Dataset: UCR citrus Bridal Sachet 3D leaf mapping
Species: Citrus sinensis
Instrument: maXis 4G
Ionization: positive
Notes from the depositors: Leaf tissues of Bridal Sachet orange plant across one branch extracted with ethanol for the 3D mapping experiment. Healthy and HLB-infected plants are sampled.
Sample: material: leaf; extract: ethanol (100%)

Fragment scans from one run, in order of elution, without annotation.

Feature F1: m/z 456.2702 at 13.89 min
121.0638, 4 / 133.0627, 3 / 133.0810, 4 / 133.0941, 5 / 165.0882, 4 / 166.0897, 5 / 175.9656, 4 / 182.9723, 3 / 187.1010, 3 / 188.1041, 3 / 199.0912, 4 / 203.1183, 4 / 233.1920, 6 / 238.9113, 3 / 254.1443, 3 / 259.1100, 3 / 260.1697, 3 / 271.1602, 5 / 277.2162, 7 / 282.1806, 4 / 303.1493, 3 / 304.2007, 6 / 329.1511, 3 / 389.2198, 13 / 435.2216, 3 / 441.3253, 5 / 453.2126, 5 / 453.7732, 4 / 454.2150, 3 / 456.2704, 100

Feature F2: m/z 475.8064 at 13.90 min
89.0559, 100 / 113.1349, 24 / 133.0947, 22 / 135.0869, 19 / 177.1113, 81 / 184.8829, 19 / 199.1194, 29 / 221.1394, 30 / 233.1891, 36 / 234.1910, 18 / 248.1303, 25 / 253.0461, 20 / 263.9588, 23 / 271.1544, 19 / 276.1603, 31 / 278.2102, 18 / 317.1687, 19 / 346.2535, 27 / 391.1785, 18 / 405.2586, 34 / 408.7462, 19 / 411.2301, 61 / 432.9077, 22 / 451.2280, 20 / 459.2784, 50 / 464.8145, 45 / 465.3271, 20 / 467.3052, 61 / 467.7903, 49 / 474.2491, 23

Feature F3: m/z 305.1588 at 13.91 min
169.0003, 1 / 212.2389, 4 / 303.1455, 11 / 305.1589, 100

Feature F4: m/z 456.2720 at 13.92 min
87.0425, 6 / 89.0556, 9 / 90.9712, 6 / 121.0616, 5 / 134.0968, 5 / 141.0482, 5 / 144.0731, 12 / 165.0910, 4 / 173.0791, 4 / 184.8829, 5 / 188.1012, 11 / 190.8987, 5 / 199.0901, 6 / 232.1332, 8 / 233.1997, 4 / 305.1653, 5 / 323.0815, 3 / 329.0443, 4 / 329.1612, 13 / 345.1927, 6 / 388.8534, 5 / 389.2200, 5 / 407.2069, 9 / 423.2764, 4 / 435.2257, 3 / 437.1450, 5 / 443.2498, 4 / 445.2862, 8 / 453.3044, 7 / 453.7724, 4 / 456.2727, 100

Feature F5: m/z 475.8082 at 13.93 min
82.9426, 19 / 89.0576, 23 / 90.0565, 20 / 121.0647, 68 / 131.0508, 18 / 131.0688, 25 / 133.0827, 100 / 144.0790, 22 / 147.0782, 53 / 155.0134, 18 / 155.0533, 18 / 165.0885, 38 / 177.1112, 19 / 177.1310, 20 / 188.1028, 24 / 210.1186, 48 / 221.1418, 23 / 232.1308, 18 / 233.1969, 32 / 277.2221, 28 / 282.1862, 31 / 326.2090, 32 / 371.2336, 18 / 391.1986, 23 / 408.7579, 47 / 409.2582, 30 / 411.2284, 59 / 459.2856, 95 / 460.2876, 26 / 467.2881, 20 / 467.7889, 19 / 468.3179, 18 / 473.2071, 21 / 473.3378, 18

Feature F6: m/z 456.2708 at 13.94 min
90.9798, 12 / 133.0743, 12 / 133.0856, 15 / 135.0769, 11 / 165.0916, 11 / 177.1119, 13 / 184.8880, 10 / 188.1110, 9 / 191.0902, 13 / 210.1290, 14 / 222.9744, 9 / 232.1332, 9 / 233.1975, 14 / 252.8833, 14 / 254.1453, 9 / 254.9471, 11 / 277.2172, 10 / 315.1804, 15 / 327.2143, 12 / 333.1763, 12 / 337.9332, 11 / 349.1855, 9 / 375.2000, 12 / 389.2184, 28 / 389.7206, 9 / 391.2454, 16 / 405.2274, 9 / 441.3336, 9 / 445.2888, 12 / 445.7889, 20 / 451.3907, 10 / 456.2727, 100

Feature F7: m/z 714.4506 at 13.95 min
171.0599, 2 / 199.0959, 3 / 243.1183, 2 / 271.1508, 2 / 287.1485, 3 / 303.1435, 2 / 375.2013, 1 / 435.2197, 2 / 463.2558, 2 / 479.2419, 2 / 641.3530, 2 / 710.4984, 2 / 711.4962, 3 / 714.4495, 100

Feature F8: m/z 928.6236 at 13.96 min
89.0553, 24 / 90.0593, 5 / 117.0902, 8 / 119.0653, 5 / 133.0843, 28 / 155.1842, 6 / 177.1265, 5 / 226.9653, 5 / 233.1967, 18 / 234.1587, 5 / 243.1155, 6 / 259.2039, 7 / 277.2142, 11 / 328.7774, 5 / 344.9024, 5 / 350.1537, 5 / 375.2057, 5 / 407.2763, 6 / 493.3208, 6 / 507.2734, 6 / 525.2985, 5 / 667.4229, 5 / 670.4474, 9 / 685.3812, 5 / 757.3186, 7 / 757.4710, 80 / 758.3959, 5 / 758.4807, 29 / 759.4614, 17 / 789.9100, 7 / 801.5001, 17 / 845.5159, 6 / 859.4410, 7 / 904.9496, 5 / 911.6025, 8 / 928.6201, 100

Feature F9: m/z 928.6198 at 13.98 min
89.0562, 10 / 90.0572, 4 / 121.0657, 5 / 133.0803, 5 / 147.0738, 4 / 177.1046, 5 / 184.8881, 8 / 232.1011, 6 / 233.1873, 8 / 243.0800, 5 / 247.0610, 6 / 247.9331, 4 / 268.9842, 4 / 277.2227, 12 / 311.2942, 7 / 435.2168, 5 / 449.2858, 8 / 467.3568, 4 / 523.3141, 5 / 537.3537, 7 / 625.3899, 8 / 627.3979, 6 / 649.4434, 5 / 668.4109, 6 / 702.2521, 4 / 729.2390, 4 / 757.4703, 68 / 758.4681, 33 / 759.4438, 7 / 759.4885, 8 / 801.4251, 4 / 801.4957, 6 / 845.5029, 5 / 912.6161, 9 / 924.0139, 6 / 928.6152, 100

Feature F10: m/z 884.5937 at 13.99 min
87.0392, 2 / 89.0565, 11 / 121.0639, 2 / 122.0612, 2 / 129.9554, 2 / 131.0685, 2 / 133.0859, 4 / 135.1033, 4 / 147.0757, 4 / 149.0933, 2 / 177.1104, 7 / 190.9005, 2 / 195.0578, 2 / 226.9490, 3 / 233.1902, 18 / 234.1942, 4 / 235.1319, 2 / 255.1588, 2 / 265.1613, 2 / 277.2149, 11 / 321.2409, 3 / 463.2575, 3 / 625.3843, 2 / 669.4130, 2 / 713.4435, 23 / 714.4414, 16 / 715.4462, 3 / 722.4755, 2 / 757.4816, 6 / 801.4910, 3 / 817.4739, 3 / 867.5704, 9 / 868.5739, 3 / 869.5704, 4 / 881.5625, 3 / 884.5930, 100

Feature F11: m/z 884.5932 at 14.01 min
87.0401, 3 / 89.0553, 18 / 118.0833, 5 / 121.0620, 12 / 131.0663, 6 / 133.0852, 11 / 147.0788, 7 / 150.0583, 3 / 171.0980, 3 / 175.0929, 4 / 177.1162, 5 / 183.1017, 5 / 199.0937, 4 / 209.1154, 3 / 233.1925, 29 / 234.1883, 4 / 277.2188, 17 / 288.1476, 3 / 321.2516, 4 / 398.0276, 3 / 415.2869, 3 / 581.3817, 4 / 712.2185, 3 / 713.4459, 40 / 714.3981, 3 / 714.4446, 26 / 715.4368, 3 / 757.4628, 4 / 758.2524, 3 / 758.4741, 3 / 802.4532, 3 / 827.5486, 3 / 867.5816, 11 / 869.5994, 4 / 882.6141, 3 / 884.6015, 100

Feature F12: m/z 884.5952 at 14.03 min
89.0548, 14 / 121.0598, 3 / 133.0836, 12 / 147.0778, 4 / 162.9955, 3 / 165.0910, 5 / 177.1303, 5 / 191.1012, 2 / 227.1297, 3 / 233.1922, 10 / 234.1898, 5 / 254.9308, 2 / 277.2158, 18 / 303.2314, 3 / 311.3004, 2 / 332.1810, 2 / 341.1854, 2 / 359.2212, 2 / 463.2538, 4 / 581.3570, 2 / 625.4243, 4 / 626.4284, 2 / 683.3914, 2 / 713.4484, 35 / 713.5071, 6 / 714.4469, 19 / 715.4114, 2 / 715.4598, 4 / 757.4740, 7 / 758.4818, 5 / 802.5024, 3 / 827.6893, 2 / 867.5624, 9 / 868.5756, 5 / 882.5654, 3 / 884.5961, 100

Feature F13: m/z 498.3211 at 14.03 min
89.0580, 2 / 121.0624, 6 / 133.0884, 7 / 147.0788, 3 / 158.9633, 3 / 165.0923, 3 / 226.9491, 4 / 233.1884, 2 / 254.1453, 4 / 276.1514, 3 / 277.2201, 4 / 433.2485, 10 / 434.2551, 3 / 486.8340, 5 / 487.3262, 2 / 489.3054, 4 / 494.3184, 3 / 495.2597, 6 / 495.3221, 100 / 496.2438, 2 / 496.3239, 28 / 496.3664, 4

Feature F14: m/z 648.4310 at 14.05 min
108.0839, 6 / 111.0448, 9 / 121.0666, 7 / 133.0879, 13 / 134.0866, 5 / 165.0855, 7 / 233.1845, 12 / 235.1432, 6 / 262.0979, 5 / 263.9802, 7 / 277.2129, 20 / 282.0910, 5 / 282.8502, 5 / 294.1658, 4 / 311.1242, 5 / 345.7489, 6 / 368.1361, 5 / 371.2083, 6 / 372.9498, 5 / 396.8042, 5 / 397.2009, 6 / 415.9486, 5 / 430.2529, 5 / 476.9521, 5 / 481.2583, 5 / 498.2698, 5 / 535.3092, 5 / 581.3790, 34 / 582.3735, 10 / 599.3528, 6 / 633.4261, 5 / 636.3797, 5 / 644.4000, 7 / 645.3821, 5 / 646.4249, 5 / 648.4315, 100

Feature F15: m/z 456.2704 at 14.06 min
89.0518, 5 / 91.0721, 5 / 93.0645, 5 / 135.0760, 7 / 165.0899, 9 / 202.8956, 4 / 210.1136, 8 / 216.9226, 4 / 217.1114, 5 / 227.1241, 10 / 233.1881, 7 / 254.1447, 6 / 290.1495, 5 / 319.0928, 5 / 326.2066, 4 / 333.1460, 5 / 370.7384, 6 / 383.2270, 4 / 389.2216, 20 / 427.2745, 4 / 435.2223, 4 / 441.2191, 4 / 445.2839, 3 / 446.2840, 3 / 452.2274, 8 / 453.2076, 8 / 453.8057, 10 / 454.7573, 5 / 456.2723, 100

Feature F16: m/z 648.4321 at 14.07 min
80.9432, 5 / 87.0410, 6 / 89.0604, 8 / 121.0603, 5 / 132.9814, 4 / 134.0865, 5 / 158.9576, 7 / 165.0859, 11 / 177.1088, 20 / 178.1158, 5 / 215.1481, 6 / 233.1907, 23 / 234.1931, 8 / 240.1551, 7 / 248.1678, 7 / 265.1696, 9 / 277.2157, 9 / 278.2198, 8 / 294.2172, 6 / 302.7087, 6 / 321.2428, 5 / 406.7827, 5 / 427.8604, 5 / 508.2751, 6 / 516.3687, 9 / 537.2821, 5 / 559.8547, 5 / 561.7438, 7 / 581.3686, 52 / 582.3217, 8 / 582.3706, 19 / 583.3422, 8 / 595.2963, 5 / 642.4333, 5 / 646.2304, 6 / 648.4317, 100

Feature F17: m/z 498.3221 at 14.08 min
89.0569, 5 / 113.1291, 2 / 121.0648, 2 / 133.0829, 5 / 177.1118, 7 / 210.1160, 2 / 221.1401, 5 / 226.9488, 2 / 254.1410, 2 / 283.1785, 3 / 304.1982, 3 / 430.7692, 2 / 431.2552, 3 / 433.7525, 2 / 487.3414, 2 / 489.3008, 7 / 490.3002, 2 / 494.3215, 3 / 495.3225, 100 / 495.8417, 2 / 496.2586, 2 / 496.3230, 23

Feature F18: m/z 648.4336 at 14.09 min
80.9399, 7 / 81.0256, 7 / 109.0595, 5 / 117.0885, 5 / 119.0795, 5 / 149.0910, 14 / 150.0586, 7 / 157.0958, 6 / 165.0884, 5 / 177.1048, 9 / 211.1351, 5 / 233.1937, 22 / 273.9686, 8 / 277.2191, 10 / 278.2214, 8 / 311.1264, 6 / 428.3046, 6 / 478.2924, 5 / 500.2802, 5 / 500.8036, 13 / 506.9375, 6 / 528.8578, 5 / 544.3251, 10 / 581.3680, 50 / 582.3687, 15 / 583.8831, 9 / 603.4094, 10 / 610.9915, 5 / 622.8135, 10 / 631.4256, 9 / 635.3916, 9 / 640.9268, 8 / 645.2612, 6 / 645.3590, 7 / 645.4182, 5 / 648.4360, 100

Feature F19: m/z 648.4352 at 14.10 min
121.0607, 9 / 133.0833, 36 / 149.0994, 7 / 150.0985, 11 / 162.9985, 7 / 165.0726, 10 / 165.0922, 7 / 177.1207, 10 / 205.1009, 10 / 206.8792, 8 / 215.1429, 16 / 216.9207, 9 / 221.1945, 8 / 233.1870, 17 / 276.9593, 9 / 277.2189, 12 / 284.8101, 7 / 297.1610, 7 / 305.1688, 8 / 331.1722, 9 / 363.2528, 8 / 386.2303, 7 / 481.2491, 10 / 500.2967, 9 / 500.8314, 13 / 544.2994, 8 / 581.3641, 79 / 582.3265, 8 / 582.3669, 45 / 596.8953, 14 / 603.4694, 12 / 645.3751, 17 / 646.3217, 10 / 646.4062, 10 / 646.8679, 10 / 648.4330, 100

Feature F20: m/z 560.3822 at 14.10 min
89.0593, 10 / 117.0585, 7 / 133.0819, 10 / 165.0691, 6 / 165.0878, 11 / 188.1052, 6 / 195.9657, 6 / 204.0589, 7 / 221.1443, 7 / 227.9494, 6 / 231.0943, 6 / 233.1897, 9 / 237.1491, 6 / 249.1304, 5 / 252.9745, 8 / 254.1406, 10 / 255.0451, 9 / 259.1973, 8 / 265.9610, 5 / 277.2183, 21 / 280.1709, 7 / 303.2268, 7 / 329.2239, 7 / 354.9845, 7 / 393.2061, 7 / 437.2318, 6 / 493.3143, 15 / 494.3152, 7 / 500.8246, 7 / 511.8057, 7 / 514.0644, 8 / 522.8081, 6 / 530.8445, 6 / 545.3470, 8 / 552.8779, 17 / 560.3818, 100

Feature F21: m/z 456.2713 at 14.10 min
90.9741, 5 / 127.0370, 8 / 139.0753, 8 / 158.9663, 5 / 159.1163, 5 / 165.0929, 6 / 166.0915, 18 / 179.0708, 6 / 188.0974, 4 / 210.1184, 9 / 214.1226, 8 / 234.1903, 6 / 263.2404, 4 / 277.2129, 12 / 298.1680, 5 / 303.1442, 7 / 317.1602, 5 / 319.2162, 5 / 322.9552, 4 / 329.1473, 5 / 345.1527, 5 / 369.1125, 5 / 371.1577, 4 / 375.1811, 5 / 389.2255, 10 / 407.2209, 6 / 445.2618, 12 / 445.7941, 5 / 451.2517, 5 / 454.2337, 4 / 456.2737, 100

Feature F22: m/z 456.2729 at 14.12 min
87.9707, 3 / 113.1290, 4 / 133.0789, 5 / 147.0780, 3 / 165.0902, 3 / 166.0787, 5 / 166.0924, 5 / 177.1155, 3 / 186.9941, 4 / 188.1021, 14 / 199.0922, 5 / 216.0008, 5 / 216.9091, 4 / 232.1273, 8 / 248.1412, 5 / 255.1433, 5 / 277.2268, 4 / 282.1795, 4 / 287.1368, 5 / 307.6914, 5 / 315.1511, 4 / 393.4070, 4 / 441.6637, 5 / 445.2715, 3 / 453.2306, 3 / 453.2663, 5 / 454.2808, 7 / 454.3461, 7 / 456.2729, 100

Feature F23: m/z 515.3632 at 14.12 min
89.0564, 71 / 121.0522, 23 / 133.0837, 84 / 163.1124, 17 / 177.1100, 50 / 184.8873, 29 / 209.0423, 24 / 209.0944, 34 / 226.9514, 20 / 227.1301, 23 / 232.1340, 17 / 233.1871, 95 / 234.1983, 18 / 243.1556, 20 / 274.9564, 17 / 277.2145, 38 / 281.1630, 17 / 322.2457, 33 / 323.7403, 21 / 327.1936, 31 / 345.7505, 18 / 359.2050, 29 / 403.2261, 29 / 449.2882, 23 / 452.7985, 53 / 453.2719, 25 / 455.2580, 38 / 471.3240, 21 / 478.2722, 32 / 478.3127, 18 / 478.7799, 19 / 500.8356, 38 / 503.3187, 19 / 508.8470, 97 / 511.3163, 19 / 515.3596, 100

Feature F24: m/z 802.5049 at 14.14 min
199.0935, 4 / 215.0890, 3 / 243.1208, 2 / 287.1483, 2 / 375.2005, 2 / 463.2498, 2 / 479.2502, 2 / 551.3047, 2 / 552.3105, 1 / 581.3667, 2 / 669.4193, 8 / 670.4202, 4 / 729.4136, 3 / 781.5151, 1 / 798.5561, 9 / 799.5510, 3 / 800.5667, 2 / 802.5027, 100

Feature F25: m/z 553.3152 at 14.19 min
80.9459, 1 / 132.9966, 2 / 170.9626, 2 / 182.9668, 2 / 199.1131, 3 / 200.8551, 2 / 215.0013, 2 / 218.9133, 2 / 230.8952, 2 / 254.1503, 3 / 284.8071, 2 / 287.1484, 2 / 293.1997, 1 / 295.8846, 1 / 302.9315, 2 / 316.8748, 2 / 326.8840, 1 / 348.9886, 3 / 399.2643, 3 / 409.7786, 2 / 415.1530, 2 / 435.9422, 2 / 439.1994, 2 / 466.3521, 1 / 495.1833, 2 / 507.3030, 1 / 510.2150, 1 / 517.1369, 2 / 522.8080, 2 / 550.5478, 2 / 550.6357, 12 / 551.0294, 2 / 551.3203, 39 / 551.6204, 3 / 551.6560, 2 / 553.3189, 100

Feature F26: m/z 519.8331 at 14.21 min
89.0541, 34 / 90.0584, 17 / 90.9697, 17 / 102.0666, 18 / 133.0836, 28 / 166.0872, 34 / 177.1262, 18 / 210.1085, 17 / 221.1349, 25 / 226.9549, 21 / 230.1529, 32 / 233.1884, 21 / 237.1409, 17 / 243.1457, 16 / 248.1326, 17 / 254.1463, 22 / 259.2060, 18 / 277.2204, 44 / 282.1796, 19 / 283.1755, 17 / 293.2017, 17 / 294.2056, 17 / 337.2346, 17 / 370.2326, 20 / 451.2249, 22 / 452.7752, 28 / 453.7761, 19 / 455.2618, 61 / 456.2691, 22 / 511.8227, 100 / 512.3140, 24 / 517.3699, 63 / 518.2421, 22 / 519.8286, 63

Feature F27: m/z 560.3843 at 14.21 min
121.0625, 18 / 133.0824, 16 / 144.0762, 8 / 152.1154, 8 / 162.9934, 8 / 166.0885, 9 / 167.1191, 9 / 169.0168, 8 / 174.0956, 8 / 177.1124, 11 / 216.9186, 8 / 226.9424, 10 / 239.1496, 7 / 253.1479, 10 / 254.1435, 7 / 271.1606, 7 / 277.2279, 17 / 321.9189, 7 / 324.9747, 7 / 394.7829, 8 / 404.2482, 9 / 428.3369, 8 / 447.2580, 20 / 456.7735, 8 / 471.3247, 8 / 478.9981, 10 / 493.3155, 30 / 494.3050, 8 / 500.2936, 7 / 515.1151, 11 / 515.3574, 13 / 523.3151, 12 / 547.4822, 8 / 552.8646, 13 / 553.3453, 7 / 560.3773, 100

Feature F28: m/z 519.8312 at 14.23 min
89.0574, 44 / 114.1351, 16 / 133.0817, 100 / 177.1133, 22 / 188.1013, 19 / 189.1283, 21 / 210.1176, 44 / 212.1464, 18 / 216.9164, 21 / 232.1297, 27 / 243.1508, 51 / 253.1283, 15 / 256.1676, 17 / 283.1764, 17 / 304.6915, 23 / 304.9972, 20 / 353.2147, 14 / 405.2330, 17 / 437.2410, 18 / 452.7774, 35 / 453.7814, 29 / 455.2438, 15 / 455.7465, 40 / 456.2709, 32 / 456.7789, 18 / 503.3087, 89 / 504.3115, 29 / 508.8365, 25 / 509.3475, 43 / 511.3081, 38 / 511.8238, 35 / 512.3312, 28 / 517.2516, 15 / 517.3505, 75 / 517.4010, 26 / 519.8312, 15

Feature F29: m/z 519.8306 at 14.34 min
88.0504, 24 / 89.0548, 43 / 121.0549, 28 / 133.0841, 100 / 134.0855, 22 / 146.0870, 30 / 155.0266, 20 / 165.0889, 30 / 177.0623, 22 / 177.1066, 30 / 188.0966, 24 / 209.1196, 22 / 219.1176, 30 / 225.1364, 22 / 233.1862, 29 / 243.1411, 23 / 254.1360, 30 / 265.1887, 25 / 270.9290, 22 / 277.2170, 50 / 283.1601, 21 / 304.1933, 36 / 317.1481, 22 / 326.7112, 57 / 449.2895, 27 / 453.2783, 21 / 455.7653, 28 / 500.3180, 25 / 503.3032, 52 / 508.8450, 59 / 511.3212, 92 / 511.8225, 60 / 516.2794, 25 / 517.3555, 36 / 517.8558, 22 / 518.1003, 24

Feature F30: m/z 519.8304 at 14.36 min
89.0544, 70 / 90.9699, 40 / 122.0668, 21 / 133.0814, 63 / 166.0915, 23 / 175.1121, 25 / 177.1087, 70 / 184.8872, 21 / 188.1002, 25 / 199.0896, 52 / 209.1168, 21 / 225.1238, 22 / 232.1276, 65 / 233.1915, 45 / 234.1914, 27 / 243.1530, 29 / 254.1425, 43 / 277.2171, 38 / 290.2024, 40 / 349.1889, 25 / 452.7615, 26 / 455.2419, 67 / 455.7569, 29 / 456.7746, 33 / 467.7896, 54 / 471.3105, 22 / 478.2809, 25 / 503.3147, 100 / 508.8524, 55 / 509.2959, 29 / 511.3241, 48 / 511.8050, 32 / 517.1884, 25 / 517.3842, 33 / 517.8546, 28 / 519.8254, 48

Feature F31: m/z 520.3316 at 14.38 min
89.0527, 33 / 101.0551, 17 / 133.0843, 100 / 166.0895, 25 / 177.1055, 30 / 199.0939, 29 / 210.1131, 25 / 216.9212, 39 / 233.1917, 46 / 248.1232, 20 / 254.1431, 22 / 282.1895, 19 / 300.2153, 25 / 324.2289, 24 / 339.1698, 21 / 348.7234, 18 / 430.7697, 21 / 444.7756, 19 / 449.2806, 29 / 451.2307, 29 / 452.7720, 47 / 455.2639, 28 / 456.2538, 27 / 461.3077, 18 / 465.2378, 18 / 503.3014, 52 / 504.3032, 21 / 507.3096, 18 / 508.8716, 23 / 509.3433, 40 / 511.3272, 46 / 512.7978, 18 / 517.2302, 18 / 517.3554, 25 / 517.8687, 18 / 520.3245, 66

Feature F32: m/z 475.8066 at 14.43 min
89.0394, 13 / 89.0564, 52 / 107.0699, 13 / 113.1283, 36 / 121.0605, 12 / 133.0832, 39 / 155.0640, 13 / 172.8388, 12 / 177.1196, 18 / 209.1190, 19 / 232.1292, 31 / 233.1943, 18 / 243.1152, 15 / 245.1043, 12 / 261.1305, 22 / 265.1779, 15 / 277.2210, 37 / 282.1893, 22 / 298.1750, 22 / 303.8286, 12 / 304.1920, 13 / 321.2458, 21 / 326.2073, 24 / 363.9279, 13 / 367.7533, 21 / 393.2300, 12 / 409.3102, 15 / 411.2301, 56 / 411.7326, 22 / 451.2161, 17 / 459.2837, 100 / 460.2896, 13 / 464.7981, 18 / 467.2964, 13 / 472.7508, 13 / 475.8013, 25

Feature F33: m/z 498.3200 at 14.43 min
87.0421, 5 / 89.0535, 8 / 90.9704, 7 / 113.1309, 9 / 121.0610, 4 / 133.0829, 8 / 147.0768, 3 / 157.0254, 3 / 177.1122, 5 / 199.1275, 3 / 216.0990, 3 / 221.1410, 3 / 226.9482, 9 / 233.0994, 3 / 233.1898, 3 / 237.1435, 2 / 277.2196, 3 / 278.2013, 3 / 295.6888, 3 / 296.1986, 3 / 321.2538, 3 / 361.2392, 3 / 407.2010, 3 / 415.2417, 3 / 430.7652, 4 / 431.2583, 3 / 481.3864, 2 / 483.2968, 3 / 489.3054, 9 / 489.8085, 10 / 494.3026, 3 / 495.3190, 100 / 495.7288, 3 / 496.2571, 2 / 496.3211, 31 / 498.3174, 6

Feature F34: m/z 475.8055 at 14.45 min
87.9580, 27 / 89.0565, 54 / 90.9704, 29 / 113.1328, 40 / 121.0581, 24 / 133.0841, 97 / 166.0906, 36 / 177.1110, 64 / 185.0883, 25 / 203.1279, 27 / 210.1160, 73 / 226.1057, 23 / 233.1869, 64 / 277.2228, 54 / 298.1671, 23 / 326.2045, 42 / 363.1747, 24 / 411.2306, 100 / 411.7308, 64 / 435.2208, 38 / 451.2364, 48 / 459.2836, 83 / 459.3281, 56 / 460.2951, 30 / 464.8214, 32 / 467.2846, 53 / 467.7701, 26 / 468.3071, 31 / 473.3281, 36 / 475.8118, 40

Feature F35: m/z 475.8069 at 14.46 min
89.0558, 100 / 107.0655, 17 / 113.1262, 28 / 121.0629, 31 / 133.0843, 62 / 165.0793, 24 / 166.0901, 24 / 175.0930, 17 / 177.1118, 57 / 210.1284, 37 / 221.1370, 22 / 232.1319, 31 / 233.1920, 20 / 234.1917, 17 / 277.2150, 31 / 306.9376, 25 / 323.7312, 18 / 345.7529, 18 / 362.9486, 19 / 397.2414, 17 / 408.7592, 28 / 409.2473, 21 / 411.2291, 77 / 411.7356, 39 / 451.2213, 18 / 459.2809, 51 / 465.3117, 28 / 467.2922, 53 / 467.7938, 26 / 473.3362, 18 / 474.3026, 22 / 475.8023, 22

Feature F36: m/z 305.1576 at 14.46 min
212.2059, 2 / 212.2406, 2 / 302.1309, 2 / 303.1411, 6 / 303.3062, 2 / 305.1562, 100

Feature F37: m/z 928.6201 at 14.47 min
89.0545, 10 / 90.9716, 5 / 121.0635, 4 / 127.0354, 4 / 133.0842, 11 / 148.0795, 6 / 158.9671, 5 / 165.0901, 7 / 176.1096, 4 / 177.1122, 5 / 226.9450, 11 / 233.1912, 11 / 256.9627, 4 / 277.2221, 12 / 293.9209, 4 / 297.1682, 4 / 360.9323, 5 / 391.1950, 5 / 523.2656, 4 / 669.4271, 6 / 670.4393, 4 / 751.7164, 4 / 755.4812, 5 / 757.4662, 16 / 758.4418, 5 / 758.4880, 4 / 758.9961, 6 / 759.4861, 5 / 801.5023, 10 / 802.4914, 5 / 845.5396, 4 / 911.5882, 6 / 912.5776, 7 / 914.5911, 4 / 924.0123, 5 / 928.6179, 100

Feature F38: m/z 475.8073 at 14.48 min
89.0550, 58 / 90.9743, 21 / 113.1296, 41 / 121.0620, 30 / 131.0673, 23 / 133.0820, 54 / 177.1136, 39 / 188.1063, 32 / 199.1197, 21 / 221.1413, 20 / 226.1215, 18 / 232.1342, 26 / 233.1910, 24 / 234.1956, 30 / 243.1510, 19 / 253.1411, 28 / 260.0644, 21 / 276.1549, 31 / 277.2168, 39 / 298.1643, 24 / 326.2120, 37 / 370.2419, 20 / 408.7503, 32 / 411.2321, 55 / 411.7299, 23 / 451.2245, 21 / 459.2815, 75 / 460.2968, 22 / 464.8166, 57 / 465.3144, 22 / 465.8116, 20 / 467.2904, 96 / 467.7936, 48 / 473.1868, 20 / 474.2715, 29 / 475.8043, 100

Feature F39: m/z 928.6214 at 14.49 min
87.0374, 4 / 91.0509, 4 / 121.0597, 6 / 122.0669, 4 / 133.0819, 6 / 135.0780, 3 / 162.9979, 4 / 199.0815, 4 / 208.9767, 3 / 217.1733, 4 / 226.9439, 6 / 233.1931, 20 / 235.9605, 6 / 257.1907, 3 / 277.2223, 8 / 288.1582, 3 / 403.0163, 4 / 404.2172, 4 / 445.8894, 4 / 488.9214, 4 / 499.2868, 4 / 534.8868, 3 / 604.4056, 3 / 667.3777, 4 / 669.4039, 5 / 713.4387, 4 / 757.4722, 10 / 758.4863, 6 / 759.4818, 4 / 794.4214, 4 / 801.5078, 7 / 802.4943, 4 / 911.6003, 11 / 912.5978, 3 / 926.6136, 4 / 928.6218, 100

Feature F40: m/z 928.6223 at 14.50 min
89.0473, 4 / 119.0529, 4 / 119.0828, 4 / 121.0598, 4 / 136.0678, 3 / 147.0762, 3 / 149.0944, 7 / 162.9880, 5 / 177.1127, 9 / 209.1203, 5 / 218.9213, 5 / 226.9533, 7 / 233.1929, 13 / 277.2156, 12 / 311.3055, 3 / 352.9351, 3 / 396.8840, 3 / 420.8841, 3 / 423.9003, 3 / 430.9194, 3 / 533.7903, 3 / 556.8786, 3 / 559.5096, 3 / 625.3890, 10 / 655.2447, 3 / 657.0253, 3 / 669.4086, 4 / 756.6744, 3 / 757.4778, 14 / 758.4831, 3 / 759.4810, 7 / 801.4909, 7 / 869.8798, 3 / 911.5900, 7 / 912.5997, 5 / 928.6201, 100
